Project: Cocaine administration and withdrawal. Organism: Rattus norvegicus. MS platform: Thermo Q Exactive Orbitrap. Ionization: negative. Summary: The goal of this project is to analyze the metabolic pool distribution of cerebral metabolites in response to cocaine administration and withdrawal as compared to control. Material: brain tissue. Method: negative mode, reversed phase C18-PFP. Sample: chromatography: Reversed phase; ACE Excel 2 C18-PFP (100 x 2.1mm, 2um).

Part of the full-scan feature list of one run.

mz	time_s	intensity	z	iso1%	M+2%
793.3	38	3.3e4	-	-	-
724.9	38	3.2e4	-	-	-
483.9	38	2.9e4	-	-	-
302.1	38	2.9e4	-	-	-
808.0	38	2.8e4	-	-	-
849.7	38	2.4e4	-	-	-
254.0	38	2.4e4	-	-	-
478.0	38	2.1e4	-	-	-
160.1	38	1.9e4	-	-	-
842.0	38	1.8e4	-	-	-
369.1	38	1.7e4	-	-	-
295.0	38	1.6e4	-	-	-
360.2	38	1.5e4	-	-	-
176.1	38	1.4e4	-	-	-
771.9	38	9.1e3	-	-	-
411.0	38	7.2e3	-	-	-
328.3	38	3.0e4	-	-	-
447.9	38	2.5e4	-	-	-
731.0	38	2.3e4	-	-	-
257.3	38	2.0e4	-	-	-
747.9	38	1.9e4	-	-	-
190.1	38	8.0e3	-	-	-
159.1	38	1.5e4	-	-	-
158.1	38	1.2e4	-	-	-
266.2	39	3.1e4	-	-	-
349.9	39	2.9e4	-	-	-
831.9	39	2.6e4	-	-	-
182.2	39	2.6e4	-	-	-
355.1	39	2.5e4	-	-	-
433.9	39	2.3e4	-	-	-
707.0	39	2.2e4	-	-	-
741.9	39	2.2e4	-	-	-
716.8	39	2.0e4	-	-	-
670.9	39	2.0e4	-	-	-
618.8	39	2.0e4	-	-	-
413.0	39	1.9e4	-	-	-
206.9	39	1.9e4	-	-	-
518.1	39	1.7e4	-	-	-
454.0	39	1.3e4	-	-	-
639.9	39	3.3e4	-	-	-
644.0	39	3.2e4	1	61	-
795.9	39	3.1e4	-	-	-
504.9	39	3.1e4	-	-	-
719.0	39	3.0e4	-	-	-
451.0	39	3.0e4	-	-	-
826.0	39	3.0e4	-	-	-
935.9	39	2.9e4	-	-	-
712.9	39	2.9e4	-	-	-
560.6	39	2.9e4	-	-	-
519.8	39	2.8e4	-	-	-
510.9	39	2.8e4	-	-	-
521.0	39	2.7e4	-	-	-
320.0	39	2.6e4	-	-	-
906.3	39	2.6e4	1	88	-
790.8	39	2.6e4	-	-	-
693.9	39	2.6e4	-	-	-
377.1	39	2.6e4	-	-	-
451.9	39	2.6e4	-	-	-
909.5	39	2.6e4	-	-	-
456.1	39	2.6e4	-	-	-
962.1	39	2.6e4	-	-	-
200.4	39	2.5e4	-	-	-
473.9	39	2.5e4	-	-	-
492.8	39	2.5e4	-	-	-
640.9	39	2.5e4	1	62	-
852.8	39	2.5e4	-	-	-
357.2	39	2.5e4	-	-	-
272.1	39	2.5e4	-	-	-
370.9	39	2.4e4	-	-	-
582.8	39	2.4e4	-	-	-
544.9	39	2.4e4	-	-	-
588.1	39	2.4e4	-	-	-
600.8	39	2.4e4	1	62	-
632.0	39	2.4e4	-	-	-
491.8	39	2.4e4	-	-	-
448.9	39	2.3e4	-	-	-
288.0	39	2.3e4	-	-	-
884.7	39	2.3e4	-	-	-
881.9	39	2.3e4	-	-	-
392.0	39	2.3e4	-	-	-
456.9	39	2.3e4	-	-	-
622.0	39	2.3e4	-	-	-
566.9	39	2.3e4	1	50	-
872.8	39	2.3e4	-	-	-
273.0	39	2.3e4	-	-	-
761.0	39	2.3e4	1	55	-
704.9	39	2.3e4	-	-	-
872.0	39	2.3e4	-	-	-
467.0	39	2.2e4	-	-	-
952.6	39	2.1e4	-	-	-
445.0	39	2.1e4	-	-	-
689.8	39	2.1e4	-	-	-
494.9	39	2.1e4	-	-	-
323.9	39	2.0e4	-	-	-
649.9	39	2.0e4	-	-	-
530.7	39	2.0e4	-	-	-
485.1	39	2.0e4	-	-	-
715.8	39	2.0e4	-	-	-
296.0	39	2.0e4	-	-	-
650.9	39	1.9e4	-	-	-
407.8	39	1.9e4	-	-	-
975.5	39	1.9e4	-	-	-
659.9	39	1.9e4	-	-	-
499.0	39	1.9e4	-	-	-
867.8	39	1.9e4	-	-	-
856.9	39	1.9e4	-	-	-
593.9	39	1.9e4	-	-	-
717.9	39	1.8e4	-	-	-
799.0	39	1.8e4	-	-	-
804.0	39	1.8e4	-	-	-
739.5	39	1.8e4	-	-	-
698.0	39	1.8e4	-	-	-
894.8	39	1.8e4	-	-	-
878.9	39	1.8e4	-	-	-
468.0	39	1.7e4	-	-	-
294.0	39	1.7e4	-	-	-
593.0	39	1.6e4	-	-	-
223.2	39	1.6e4	-	-	-
749.1	39	1.6e4	-	-	-
669.9	39	1.6e4	-	-	-
592.1	39	1.6e4	-	-	-
595.9	39	1.6e4	-	-	-
571.9	39	1.5e4	-	-	-
726.1	39	1.4e4	-	-	-
731.8	39	1.4e4	-	-	-
199.1	39	1.4e4	-	-	-
382.9	40	3.5e4	-	-	-
344.8	40	3.4e4	-	-	-
311.0	40	3.4e4	-	-	-
753.9	40	3.4e4	-	-	-
289.0	40	3.4e4	-	-	-
694.9	40	3.3e4	-	-	-
807.0	40	3.2e4	-	-	-
284.1	40	3.1e4	-	-	-
778.3	40	3.1e4	-	-	-
545.9	40	3.0e4	-	-	-
797.1	40	3.0e4	1	55	-
598.1	40	3.0e4	-	-	-
847.7	40	3.0e4	-	-	-
954.1	40	2.9e4	-	-	-
865.0	40	2.9e4	1	81	-
857.8	40	2.9e4	-	-	-
489.1	40	2.8e4	-	-	-
811.7	40	2.7e4	-	-	-
621.1	40	2.6e4	-	-	-
832.5	40	2.6e4	1	76	-
926.7	40	2.6e4	-	-	-
817.0	40	2.5e4	-	-	-
794.9	40	2.5e4	-	-	-
553.1	40	2.4e4	-	-	-
695.9	40	2.4e4	-	-	-
740.7	40	2.4e4	-	-	-
735.6	40	2.4e4	-	-	-
951.0	40	2.4e4	-	-	-
729.1	40	2.3e4	-	-	-
409.0	40	2.3e4	-	-	-
977.5	40	2.3e4	-	-	-
556.1	40	2.3e4	-	-	-
785.8	40	2.3e4	-	-	-
768.0	40	2.3e4	1	52	-
988.8	40	2.3e4	-	-	-
947.9	40	2.2e4	1	91	-
869.8	40	2.2e4	-	-	-
616.8	40	2.2e4	-	-	-
763.9	40	2.2e4	-	-	-
809.7	40	2.2e4	1	82	-
602.8	40	2.2e4	-	-	-
760.1	40	2.1e4	-	-	-
722.0	40	2.1e4	-	-	-
921.6	40	2.1e4	-	-	-
931.7	40	2.1e4	1	55	-
771.2	40	2.1e4	-	-	-
532.8	40	2.1e4	-	-	-
709.7	40	2.1e4	-	-	-
517.0	40	2.0e4	-	-	-
764.8	40	2.0e4	-	-	-
836.7	40	1.9e4	-	-	-
525.9	40	1.9e4	-	-	-
690.9	40	1.9e4	-	-	-
789.7	40	1.9e4	-	-	-
551.9	40	1.9e4	-	-	-
994.0	40	1.8e4	-	-	-
633.0	40	1.8e4	-	-	-
675.1	40	1.8e4	-	-	-
425.9	40	1.8e4	-	-	-
630.1	40	1.8e4	-	-	-
982.0	40	1.8e4	-	-	-
570.8	40	1.8e4	-	-	-
823.0	40	1.7e4	-	-	-
668.0	40	1.7e4	-	-	-
820.9	40	1.7e4	-	-	-
912.4	40	1.7e4	-	-	-
588.9	40	1.7e4	-	-	-
584.8	40	1.7e4	-	-	-
772.1	40	1.7e4	-	-	-
669.0	40	1.6e4	-	-	-
536.8	40	1.5e4	-	-	-
996.9	40	1.5e4	-	-	-
532.0	40	1.5e4	-	-	-
684.9	40	1.4e4	-	-	-
549.9	40	1.4e4	-	-	-
876.7	40	1.4e4	-	-	-
438.9	40	1.3e4	-	-	-
724.0	40	1.3e4	-	-	-
202.0	40	1.3e4	-	-	-
744.0	40	1.3e4	-	-	-
163.0	40	1.2e4	-	-	-
766.7	40	1.2e4	-	-	-
625.8	40	3.6e4	-	-	-
362.9	40	3.4e4	-	-	-
442.0	40	3.0e4	-	-	-
620.1	40	2.9e4	-	-	-
931.1	40	2.7e4	-	-	-
853.9	40	2.7e4	-	-	-
665.8	40	2.5e4	-	-	-
840.8	40	2.5e4	-	-	-
369.9	40	2.3e4	-	-	-
673.7	40	2.3e4	-	-	-
756.9	40	2.3e4	-	-	-
490.0	40	2.3e4	-	-	-
504.0	40	2.3e4	-	-	-
275.2	40	2.3e4	-	-	-
888.0	40	2.2e4	-	-	-
733.9	40	2.2e4	1	65	-
780.7	40	2.2e4	-	-	-
472.0	40	2.2e4	-	-	-
557.8	40	2.2e4	-	-	-
765.8	40	2.2e4	1	62	-
559.8	40	2.2e4	-	-	-
732.9	40	2.2e4	-	-	-
521.9	40	2.2e4	-	-	-
913.9	40	2.1e4	-	-	-
712.2	40	2.1e4	-	-	-
414.9	40	2.1e4	-	-	-
815.0	40	2.1e4	-	-	-
938.9	40	2.1e4	-	-	-
417.0	40	2.1e4	-	-	-
758.0	40	2.0e4	-	-	-
444.0	40	2.0e4	-	-	-
968.7	40	1.9e4	-	-	-
462.7	40	1.9e4	-	-	-
439.9	40	1.9e4	-	-	-
494.0	40	1.8e4	-	-	-
434.8	40	1.8e4	-	-	-
844.8	40	1.8e4	-	-	-
433.0	40	1.8e4	-	-	-
577.9	40	1.7e4	-	-	-
800.0	40	1.7e4	-	-	-
636.9	40	1.6e4	-	-	-
805.2	40	1.6e4	-	-	-
622.8	40	1.5e4	-	-	-
474.8	40	1.4e4	-	-	-
925.7	40	1.3e4	-	-	-
687.7	40	1.1e4	-	-	-
614.8	40	3.2e4	-	-	-
321.1	40	3.1e4	-	-	-
262.2	40	3.1e4	-	-	-
349.0	40	3.0e4	-	-	-
523.0	40	2.5e4	-	-	-
269.0	40	2.4e4	-	-	-
791.9	40	2.4e4	-	-	-
435.3	40	2.3e4	-	-	-
663.7	40	2.1e4	-	-	-
908.0	40	2.1e4	-	-	-
850.6	40	2.1e4	-	-	-
746.5	40	2.1e4	-	-	-
944.8	40	2.0e4	-	-	-
776.7	40	2.0e4	-	-	-
873.8	40	1.9e4	1	86	-
487.8	40	1.9e4	-	-	-
546.8	40	1.8e4	-	-	-
608.9	40	1.8e4	-	-	-
719.9	40	1.8e4	-	-	-
557.0	40	1.7e4	-	-	-
895.8	40	1.6e4	-	-	-
513.9	40	1.6e4	-	-	-
595.0	40	1.6e4	-	-	-
422.0	40	1.6e4	-	-	-
429.9	40	1.5e4	-	-	-
838.6	40	1.4e4	-	-	-
452.9	40	1.4e4	-	-	-
507.0	40	1.4e4	-	-	-
935.3	40	1.3e4	-	-	-
751.9	40	1.3e4	-	-	-
529.4	40	1.3e4	-	-	-
875.5	40	1.3e4	-	-	-
820.2	40	1.3e4	-	-	-
512.9	40	1.3e4	-	-	-
212.2	40	1.1e4	-	-	-
270.0	41	3.5e4	-	-	-
415.9	41	2.9e4	-	-	-
201.0	41	2.8e4	-	-	-
443.0	41	2.8e4	-	-	-
386.9	41	2.7e4	-	-	-
219.0	41	2.6e4	-	-	-
317.0	41	2.6e4	-	-	-
423.0	41	2.5e4	-	-	-
558.9	41	2.4e4	-	-	-
303.2	41	2.3e4	-	-	-
727.6	41	2.2e4	-	-	-
738.7	41	2.2e4	-	-	-
217.0	41	2.1e4	-	-	-
527.0	41	2.0e4	-	-	-
226.0	41	2.0e4	-	-	-
946.9	41	1.9e4	-	-	-
899.8	41	1.9e4	-	-	-
572.7	41	1.8e4	-	-	-
805.9	41	1.8e4	-	-	-
613.1	41	1.6e4	-	-	-
390.0	41	1.6e4	-	-	-
281.1	41	1.2e4	-	-	-
580.9	41	1.1e4	-	-	-
385.9	41	1.0e4	-	-	-
130.0	41	3.5e4	-	-	-
410.0	41	3.5e4	-	-	-
231.1	41	2.9e4	-	-	-
116.1	41	2.6e4	-	-	-
277.0	41	2.4e4	-	-	-
466.0	41	2.3e4	-	-	-
364.3	41	2.3e4	-	-	-
343.1	41	1.7e4	-	-	-
144.1	41	1.7e4	-	-	-
148.2	41	1.7e4	-	-	-
528.6	41	1.6e4	-	-	-
424.8	41	1.6e4	-	-	-
553.8	41	1.4e4	-	-	-
85.1	41	1.3e4	-	-	-
228.1	42	3.6e4	-	-	-
175.1	42	3.4e4	-	-	-
339.9	42	3.0e4	-	-	-
569.1	42	1.6e4	-	-	-
153.1	42	1.4e4	-	-	-
151.1	42	1.4e4	-	-	-
133.0	42	1.0e4	-	-	-
368.9	42	3.6e4	-	-	-
250.1	42	2.5e4	-	-	-
194.1	42	1.6e4	-	-	-
273.0	42	1.3e4	-	-	-
446.1	42	9.3e3	-	-	-
543.9	42	3.5e4	-	-	-
714.6	42	2.5e4	-	-	-
888.9	42	2.1e4	-	-	-
710.0	42	2.1e4	-	-	-
379.1	42	1.9e4	-	-	-
189.0	42	1.7e4	-	-	-
205.0	42	1.4e4	-	-	-
721.8	42	9.2e3	-	-	-
708.6	43	3.3e4	-	-	-
524.7	43	3.0e4	-	-	-
669.4	43	2.3e4	-	-	-
845.5	43	2.0e4	-	-	-
688.9	44	2.4e4	-	-	-
565.0	44	1.3e4	-	-	-
725.8	44	9.4e3	-	-	-
99.0	44	7.2e3	-	-	-
531.1	44	6.4e3	-	-	-
856.8	44	1.5e4	-	-	-
471.1	44	9.2e3	-	-	-
448.3	44	5.4e3	-	-	-
323.1	45	2.7e4	-	-	-
262.4	45	1.1e4	-	-	-
491.1	45	7.7e3	-	-	-
482.2	45	7.5e3	1	39	-
697.1	45	3.4e4	1	31	17
456.1	45	2.6e4	-	-	-
439.2	45	2.4e4	1	14	12
355.2	45	2.2e4	-	-	-
291.1	45	1.6e4	-	-	-
720.9	45	1.6e4	1	25	-
247.1	45	1.3e4	-	-	-
523.1	45	1.2e4	-	-	-
786.0	45	9.2e3	-	-	-
97.0	45	8.0e3	-	-	-
954.0	45	7.5e3	1	43	-
606.7	45	6.9e3	-	-	-
557.0	45	5.6e3	-	-	-
283.2	45	1.7e4	-	-	-
696.3	45	1.4e4	-	-	-
423.1	45	1.4e4	-	-	-
529.4	45	7.8e3	-	-	-
707.2	45	6.6e3	-	-	-
612.1	45	6.2e3	-	-	-
671.1	46	1.3e4	1	26	-
562.0	46	8.5e3	-	-	-
375.1	46	1.1e4	-	-	-
379.0	46	1.1e4	-	-	-
188.2	46	8.1e3	-	-	-
563.1	46	6.4e3	-	-	-
362.1	46	5.6e3	-	-	-
485.0	47	3.0e4	1	22	-
567.1	47	1.4e4	-	-	-
159.1	47	9.4e3	-	-	-
317.2	47	7.7e3	-	-	-
365.1	47	2.8e4	-	-	-
367.1	47	9.3e3	1	27	-
729.1	47	8.9e3	1	34	-
820.1	47	6.4e3	1	43	-
144.1	48	2.4e4	-	-	-
443.0	48	1.8e4	-	-	-
648.1	48	1.5e4	-	-	-
